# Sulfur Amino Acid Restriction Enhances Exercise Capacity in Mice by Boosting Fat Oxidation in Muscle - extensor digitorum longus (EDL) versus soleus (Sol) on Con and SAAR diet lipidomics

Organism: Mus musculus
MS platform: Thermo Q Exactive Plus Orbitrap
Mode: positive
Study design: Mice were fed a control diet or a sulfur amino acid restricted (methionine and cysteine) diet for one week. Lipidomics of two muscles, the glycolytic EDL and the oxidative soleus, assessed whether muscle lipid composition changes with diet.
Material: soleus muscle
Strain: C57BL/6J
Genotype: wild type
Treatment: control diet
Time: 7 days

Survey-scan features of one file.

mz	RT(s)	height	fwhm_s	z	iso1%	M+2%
459.219	345	9.5e5	32	1	21	-
380.191	345	2.8e5	18	-	-	-
364.196	346	1.1e6	20	-	-	-
744.400	347	6.0e5	64	-	-	-
517.262	347	3.0e5	29	-	-	-
277.140	350	3.8e5	20	-	-	-
675.319	350	3.5e5	34	-	-	-
317.174	353	4.8e5	21	-	-	-
270.148	354	5.3e5	20	-	-	-
516.249	354	4.3e5	29	-	-	-
478.337	354	2.8e5	25	-	-	-
261.109	357	1.7e6	15	-	-	-
482.295	357	7.1e5	32	-	-	-
342.227	357	5.6e5	36	-	-	-
577.377	357	3.2e5	32	-	-	-
506.332	359	1.4e6	63	1	25	-
441.209	359	1.4e6	29	-	-	-
585.330	359	1.3e6	31	1	16	-
597.331	359	4.8e5	46	-	-	-
287.164	359	3.5e5	18	-	-	-
537.346	359	3.2e5	34	-	-	-
549.346	359	2.9e5	34	-	-	-
514.300	359	2.5e5	24	-	-	-
448.253	360	2.3e6	56	1	23	-
454.264	360	7.7e5	28	-	-	-
603.298	360	5.1e5	48	-	-	-
527.246	360	4.2e5	39	-	-	-
503.340	360	2.8e5	34	-	-	-
466.228	360	2.7e5	14	-	-	-
618.347	360	2.5e5	18	-	-	-
394.221	361	1.2e6	34	-	-	-
360.180	361	6.1e5	14	-	-	-
343.153	361	3.9e5	11	-	-	-
332.206	361	3.6e5	18	-	-	-
325.143	363	8.0e5	15	-	-	-
548.379	363	2.7e5	32	-	-	-
335.184	363	2.6e5	13	-	-	-
664.323	363	2.6e5	18	-	-	-
452.284	364	4.4e5	32	-	-	-
422.201	364	3.2e5	31	-	-	-
487.214	364	2.6e5	8	-	-	-
522.290	366	2.3e6	57	1	23	-
442.212	366	2.9e5	24	-	-	-
540.265	366	2.8e5	32	-	-	-
474.342	367	3.4e5	39	-	-	-
556.296	368	2.2e6	25	1	18	-
267.158	368	1.4e6	28	-	-	-
597.936	368	5.1e5	29	-	-	-
419.238	368	4.3e5	8	-	-	-
407.246	368	3.4e5	8	-	-	-
578.389	368	3.1e5	29	-	-	-
433.298	368	3.1e5	31	-	-	-
293.138	368	2.9e5	15	-	-	-
480.316	368	2.6e5	32	-	-	-
383.242	368	2.5e5	6	-	-	-
270.206	370	7.4e5	13	-	-	-
342.190	370	6.3e5	21	-	-	-
252.195	370	4.0e5	7	-	-	-
568.315	370	3.5e5	18	-	-	-
753.350	373	1.9e6	15	1	35	-
642.369	373	1.6e6	48	1	36	-
704.369	373	8.6e5	18	-	-	-
827.386	373	6.8e5	11	-	-	-
970.504	373	4.5e5	7	-	-	-
778.405	373	4.4e5	14	-	-	-
319.190	373	2.6e5	24	-	-	-
630.332	374	1.5e6	21	-	-	-
896.468	374	1.4e6	13	1	38	-
702.389	374	1.2e6	18	1	33	-
730.421	374	8.7e5	27	-	-	-
656.384	375	2.1e6	22	1	34	-
756.436	375	1.4e6	49	1	40	-
672.379	375	1.3e6	42	1	39	-
316.247	375	9.3e5	10	-	-	-
716.406	375	8.9e5	42	-	-	-
700.410	375	8.1e5	28	-	-	-
746.416	375	6.4e5	45	-	-	-
641.348	375	5.9e5	20	-	-	-
621.251	375	5.1e5	15	-	-	-
733.361	375	4.5e5	15	-	-	-
774.447	375	4.4e5	24	-	-	-
762.410	375	2.8e5	8	-	-	-
598.343	377	2.1e6	43	1	30	-
728.405	377	1.3e6	28	1	35	-
626.374	377	1.2e6	42	1	34	-
670.400	377	7.9e5	32	-	-	-
726.390	377	7.5e5	49	-	-	-
802.442	377	7.3e5	31	-	-	-
353.171	377	4.1e5	6	-	-	-
565.305	377	3.9e5	15	-	-	-
876.479	377	3.3e5	13	-	-	-
690.404	377	3.0e5	14	-	-	-
596.363	378	2.1e6	28	1	31	-
654.369	378	2.0e6	29	1	33	-
416.263	378	1.4e6	64	-	-	-
567.311	378	1.3e6	24	-	-	-
712.411	378	9.6e5	52	-	-	-
740.442	378	8.8e5	50	-	-	-
880.473	378	8.4e5	14	-	-	-
344.242	378	7.1e5	31	-	-	-
786.447	378	6.4e5	38	-	-	-
547.214	378	5.7e5	20	-	-	-
811.392	378	5.3e5	8	-	-	-
668.348	378	5.1e5	53	-	-	-
800.426	378	4.7e5	31	-	-	-
758.416	378	4.0e5	25	-	-	-
544.311	378	3.5e5	13	-	-	-
661.340	378	3.3e5	32	-	-	-
806.437	380	2.2e6	14	1	36	-
640.389	380	1.2e6	26	1	32	-
804.421	380	1.1e6	19	-	-	-
652.353	380	1.0e6	45	-	-	-
400.305	380	5.9e5	91	-	-	-
714.426	380	5.3e5	21	-	-	-
878.458	380	5.0e5	13	-	-	-
814.478	380	4.3e5	17	-	-	-
735.340	380	4.1e5	17	-	-	-
440.336	380	3.9e5	7	-	-	-
706.399	380	3.3e5	8	-	-	-
666.405	381	1.9e6	29	1	34	-
612.358	381	1.7e6	32	1	31	-
493.275	381	1.6e6	25	-	-	-
638.374	381	1.5e6	56	1	29	-
564.301	381	1.4e6	59	-	-	-
638.338	381	1.4e6	59	1	32	-
737.355	381	1.2e6	17	-	-	-
341.231	381	1.0e6	11	-	-	-
610.379	381	9.2e5	40	-	-	-
420.222	381	8.6e5	25	-	-	-
686.395	381	7.9e5	25	-	-	-
684.379	381	7.9e5	50	-	-	-
506.259	381	6.5e5	47	-	-	-
327.216	381	6.0e5	22	-	-	-
659.324	381	5.2e5	32	-	-	-
672.343	381	5.1e5	28	-	-	-
650.337	381	4.2e5	45	-	-	-
742.385	381	4.1e5	28	-	-	-
558.326	381	3.9e5	32	-	-	-
530.295	381	3.8e5	15	-	-	-
624.322	381	3.7e5	11	-	-	-
736.446	381	3.5e5	17	-	-	-
665.393	381	3.2e5	10	-	-	-
717.365	381	3.1e5	11	-	-	-
663.319	382	2.4e6	18	1	28	-
730.385	382	2.1e6	25	1	31	-
536.342	382	1.3e6	67	-	-	-
383.167	382	1.3e6	10	-	-	-
586.343	382	1.2e6	19	-	-	-
552.337	382	1.1e6	85	-	-	-
578.316	382	1.1e6	61	-	-	-
626.337	382	1.0e6	33	-	-	-
562.322	382	1.0e6	68	-	-	-
657.352	382	9.5e5	31	-	-	-
523.330	382	9.2e5	26	-	-	-
504.280	382	8.9e5	61	-	-	-
598.306	382	8.4e5	26	-	-	-
419.238	382	7.1e5	6	-	-	-
580.296	382	5.9e5	64	-	-	-
634.343	382	5.8e5	50	-	-	-
520.275	382	5.5e5	59	-	-	-
565.341	382	5.4e5	49	-	-	-
700.374	382	5.4e5	35	-	-	-
536.332	382	5.1e5	10	-	-	-
684.416	382	5.0e5	33	-	-	-
790.442	382	5.0e5	33	-	-	-
654.333	382	4.6e5	57	-	-	-
295.226	382	4.1e5	7	-	-	-
399.237	382	4.1e5	80	-	-	-
611.346	382	3.8e5	10	-	-	-
728.369	382	3.7e5	19	-	-	-
713.414	382	3.7e5	15	-	-	-
637.362	382	3.5e5	7	-	-	-
429.248	384	9.8e5	10	-	-	-
495.299	384	6.2e5	53	-	-	-
661.303	384	6.0e5	28	-	-	-
708.379	384	5.5e5	52	-	-	-
515.284	384	5.3e5	26	-	-	-
604.353	384	5.3e5	10	-	-	-
444.259	384	4.9e5	24	-	-	-
354.299	384	4.7e5	6	-	-	-
660.379	384	4.3e5	13	-	-	-
643.328	384	4.0e5	19	-	-	-
721.361	385	7.9e5	21	-	-	-
491.304	385	5.6e5	54	-	-	-
380.227	385	4.6e5	43	-	-	-
517.262	385	4.3e5	15	-	-	-
540.337	385	4.2e5	13	-	-	-
587.303	385	3.6e5	43	-	-	-
506.295	386	2.5e6	29	1	25	-
450.269	386	2.5e6	25	1	21	-
566.353	386	2.4e6	19	1	29	-
432.295	386	1.9e6	20	1	23	-
424.305	386	1.7e6	14	-	-	-
367.172	386	1.5e6	33	-	-	-
542.316	386	1.3e6	14	-	-	-
552.301	386	1.3e6	32	-	-	-
610.342	386	1.2e6	45	-	-	-
530.316	386	1.2e6	13	-	-	-
647.324	386	1.1e6	28	1	34	-
450.321	386	9.4e5	13	-	-	-
473.178	386	8.9e5	14	-	-	-
490.264	386	8.9e5	68	-	-	-
594.384	386	8.2e5	25	-	-	-
594.311	386	6.7e5	64	-	-	-
616.353	386	6.6e5	28	-	-	-
518.296	386	6.2e5	78	-	-	-
401.216	386	5.6e5	13	-	-	-
345.190	386	5.6e5	33	-	-	-
419.246	386	5.5e5	39	-	-	-
497.235	386	4.7e5	64	-	-	-
585.287	386	4.6e5	49	-	-	-
329.174	386	4.6e5	6	-	-	-
782.453	386	4.1e5	56	-	-	-
664.426	386	3.9e5	82	-	-	-
782.416	386	3.9e5	47	-	-	-
460.253	386	3.7e5	13	-	-	-
512.306	388	2.4e6	18	1	23	-
564.337	388	1.9e6	56	-	-	-
478.264	388	1.7e6	25	-	-	-
325.200	388	1.5e6	31	-	-	-
548.342	388	1.4e6	94	1	29	-
580.368	388	1.1e6	55	-	-	-
573.288	388	1.1e6	60	-	-	-
396.274	388	1.1e6	13	-	-	-
446.274	388	1.0e6	80	-	-	-
524.270	388	9.7e5	24	-	-	-
710.395	388	9.3e5	49	-	-	-
430.243	388	8.9e5	24	-	-	-
398.289	388	6.9e5	31	-	-	-
784.432	388	6.8e5	45	-	-	-
588.374	388	6.6e5	57	-	-	-
378.248	388	6.6e5	21	-	-	-
321.206	388	6.0e5	82	-	-	-
441.248	388	5.8e5	47	-	-	-
342.227	388	5.7e5	10	-	-	-
404.227	388	5.7e5	67	-	-	-
646.379	388	5.5e5	75	-	-	-
415.232	388	4.6e5	6	-	-	-
577.377	388	4.0e5	13	-	-	-
546.290	388	3.9e5	29	-	-	-
411.237	388	3.9e5	7	-	-	-
490.300	389	2.3e6	50	-	-	-
456.279	389	1.9e6	13	-	-	-
590.353	389	1.2e6	68	-	-	-
636.358	389	1.1e6	56	-	-	-
275.164	389	9.6e5	18	-	-	-
546.327	389	9.2e5	56	-	-	-
499.251	389	8.5e5	28	-	-	-
560.342	389	7.5e5	71	-	-	-
486.306	389	7.4e5	40	-	-	-
738.355	389	7.3e5	21	-	-	-
564.373	389	6.5e5	76	-	-	-
708.416	389	5.8e5	66	-	-	-
724.447	389	5.6e5	54	-	-	-
572.379	389	5.4e5	81	-	-	-
654.405	389	4.9e5	47	-	-	-
494.332	389	4.8e5	33	-	-	-
443.225	389	4.5e5	15	-	-	-
570.348	389	4.0e5	10	-	-	-
446.238	389	4.0e5	13	-	-	-
475.309	389	3.7e5	62	-	-	-
862.463	391	2.4e6	17	1	44	-
536.306	391	1.4e6	35	-	-	-
502.337	391	1.3e6	54	1	28	-
550.358	391	1.2e6	22	-	-	-
936.500	391	1.2e6	15	1	44	-
520.311	391	1.1e6	82	-	-	-
520.348	391	9.9e5	25	-	-	-
466.300	391	7.2e5	18	-	-	-
867.419	391	7.1e5	15	-	-	-
502.301	391	6.3e5	49	-	-	-
438.321	391	5.7e5	15	-	-	-
425.308	391	4.5e5	7	-	-	-
397.221	391	4.2e5	10	-	-	-
425.214	391	4.2e5	21	-	-	-
651.414	391	3.8e5	10	-	-	-
468.280	392	2.0e6	15	-	-	-
255.159	392	1.3e6	10	-	-	-
576.374	392	1.3e6	75	-	-	-
578.353	392	1.1e6	81	-	-	-
472.290	392	8.2e5	82	-	-	-
327.180	392	5.6e5	46	-	-	-
618.384	392	5.1e5	59	-	-	-
557.293	392	5.0e5	38	-	-	-
279.159	392	4.5e5	17	-	-	-
578.389	392	3.8e5	14	-	-	-
376.211	393	2.1e6	24	1	24	-
488.321	393	1.5e6	32	1	30	-
343.187	393	1.5e6	8	-	-	-
446.311	393	1.3e6	32	-	-	-
624.394	393	7.8e5	50	-	-	-
420.295	393	7.5e5	18	-	-	-
634.379	393	7.4e5	60	-	-	-
636.395	393	7.0e5	56	-	-	-
304.211	393	6.9e5	14	-	-	-
433.262	393	6.8e5	18	-	-	-
496.311	393	5.5e5	47	-	-	-
412.305	393	5.5e5	95	-	-	-
498.342	393	5.2e5	103	-	-	-
504.353	393	5.2e5	73	-	-	-
634.415	393	5.0e5	74	-	-	-
439.273	393	4.8e5	10	-	-	-
631.330	393	4.8e5	47	-	-	-
339.216	393	4.7e5	81	-	-	-
824.390	393	4.5e5	11	-	-	-
608.399	393	4.3e5	56	-	-	-
410.289	393	4.0e5	10	-	-	-
428.264	393	3.8e5	64	-	-	-
514.301	393	3.8e5	25	-	-	-
560.305	393	3.6e5	17	-	-	-
550.285	393	3.4e5	57	-	-	-
548.306	395	1.4e6	54	-	-	-
364.232	395	1.2e6	20	-	-	-
793.382	395	1.2e6	18	1	39	-
514.337	395	9.5e5	46	-	-	-
328.211	395	9.2e5	15	-	-	-
562.358	395	9.2e5	59	-	-	-
650.410	395	9.0e5	77	-	-	-
606.384	395	8.7e5	88	-	-	-
920.505	395	8.5e5	20	1	45	-
490.337	395	8.0e5	54	-	-	-
474.269	395	7.5e5	87	-	-	-
440.300	395	6.1e5	36	-	-	-
470.311	395	5.6e5	61	-	-	-
367.211	395	5.4e5	88	-	-	-
452.284	395	5.2e5	20	-	-	-
434.310	395	4.6e5	13	-	-	-
383.206	395	4.5e5	6	-	-	-
384.274	395	4.5e5	42	-	-	-
574.395	395	4.4e5	68	-	-	-
858.468	395	4.0e5	31	-	-	-
816.458	395	3.8e5	10	-	-	-
436.289	395	3.6e5	11	-	-	-
382.243	396	1.7e6	14	-	-	-
846.468	396	1.5e6	29	1	43	-
414.284	396	1.3e6	31	-	-	-
342.263	396	1.2e6	11	-	-	-
460.326	396	9.5e5	46	-	-	-
652.390	396	9.0e5	46	-	-	-
307.190	396	8.2e5	47	-	-	-
464.321	396	6.5e5	14	-	-	-
742.422	396	6.4e5	40	-	-	-
370.258	396	6.2e5	53	-	-	-
358.222	396	5.9e5	20	-	-	-
590.389	396	5.7e5	88	-	-	-
450.306	396	5.4e5	14	-	-	-
770.453	396	5.2e5	49	-	-	-
526.321	396	4.8e5	15	-	-	-
406.279	396	4.1e5	11	-	-	-
414.248	396	3.9e5	18	-	-	-
664.354	396	3.7e5	45	-	-	-
416.300	398	1.4e6	17	-	-	-
516.353	398	1.0e6	43	-	-	-
468.331	398	7.1e5	35	-	-	-
534.363	398	6.2e5	70	-	-	-
851.424	398	5.2e5	20	-	-	-
676.389	398	4.7e5	61	-	-	-
443.319	398	4.2e5	13	-	-	-
454.316	398	4.1e5	66	-	-	-
413.253	398	4.0e5	6	-	-	-
632.363	398	3.7e5	42	-	-	-
388.268	399	1.7e6	17	-	-	-
604.368	399	7.4e5	87	-	-	-
374.217	399	6.5e5	29	-	-	-
830.474	399	6.0e5	47	-	-	-
542.368	399	5.5e5	68	-	-	-
396.310	399	4.2e5	8	-	-	-
483.256	399	4.1e5	8	-	-	-
870.505	399	3.9e5	43	-	-	-
916.475	399	3.6e5	7	-	-	-
394.243	400	2.5e6	13	-	-	-
772.432	400	2.3e6	32	1	40	-
360.237	400	2.1e6	13	-	-	-
719.345	400	1.4e6	22	1	36	-
478.300	400	1.3e6	87	-	-	-
504.316	400	1.1e6	89	-	-	-
712.374	400	1.0e6	46	1	36	-
251.200	400	9.1e5	80	-	-	-
629.314	400	8.9e5	46	-	-	-
752.406	400	8.9e5	54	-	-	-
678.369	400	8.7e5	56	-	-	-
696.416	400	8.2e5	50	-	-	-
488.285	400	8.0e5	71	-	-	-
253.143	400	7.6e5	10	-	-	-
470.347	400	6.7e5	84	-	-	-
442.279	400	6.7e5	53	-	-	-
768.437	400	6.2e5	53	-	-	-
587.267	400	6.2e5	36	-	-	-
726.426	400	6.0e5	43	-	-	-
422.274	400	5.8e5	38	-	-	-
698.360	400	5.7e5	18	-	-	-
918.490	400	5.5e5	24	-	-	-
692.385	400	5.4e5	60	-	-	-
337.200	400	5.0e5	88	-	-	-
530.296	400	4.3e5	29	-	-	-
736.447	400	3.7e5	57	-	-	-
716.406	400	3.7e5	13	-	-	-
646.416	400	3.6e5	34	-	-	-
734.432	400	3.5e5	53	-	-	-
461.293	402	2.2e6	17	-	-	-
